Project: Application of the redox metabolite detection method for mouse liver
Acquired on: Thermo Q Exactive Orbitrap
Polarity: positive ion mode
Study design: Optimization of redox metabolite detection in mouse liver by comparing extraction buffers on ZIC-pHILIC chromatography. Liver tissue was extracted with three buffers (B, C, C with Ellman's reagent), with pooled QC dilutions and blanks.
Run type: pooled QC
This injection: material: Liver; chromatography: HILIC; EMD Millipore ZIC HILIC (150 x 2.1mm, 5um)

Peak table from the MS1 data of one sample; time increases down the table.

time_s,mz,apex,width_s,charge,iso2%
537,496.047,3.4e4,12,-,-
537,373.038,3.3e4,10,-,-
537,219.047,3.0e4,27,-,-
539,403.044,6.4e4,12,-,-
539,114.066,5.8e4,15,-,-
539,446.159,5.3e4,10,-,-
539,328.054,5.0e4,24,-,-
539,382.114,4.3e4,16,-,-
539,214.995,3.7e4,12,-,-
539,226.097,3.0e4,71,-,-
539,247.128,3.0e4,7,-,-
539,236.113,2.9e4,198,-,-
539,109.101,2.6e4,7,-,-
539,74.079,2.4e4,39,-,-
540,386.073,6.7e4,15,-,-
540,470.024,6.6e4,16,-,-
540,132.071,6.0e4,15,-,-
540,362.083,6.0e4,13,-,-
540,391.018,5.8e4,18,-,-
540,284.106,5.1e4,12,-,-
540,472.339,4.8e4,24,-,-
540,298.039,4.8e4,19,-,-
540,215.069,4.1e4,7,-,-
540,211.169,2.8e4,32,-,-
542,198.097,6.5e4,27,-,-
542,192.050,5.1e4,23,-,-
542,442.128,5.0e4,9,-,-
542,517.049,4.6e4,16,-,-
542,642.062,4.5e4,13,-,-
542,127.032,4.1e4,15,-,-
542,226.159,3.9e4,133,-,-
542,375.040,3.6e4,12,-,-
542,289.273,3.5e4,30,-,-
542,139.075,3.2e4,241,-,-
542,280.162,3.0e4,30,-,-
542,382.042,3.0e4,7,-,-
542,306.300,2.8e4,10,-,-
542,270.009,2.6e4,9,-,-
542,238.180,2.3e4,26,-,-
543,520.064,4.6e4,19,-,-
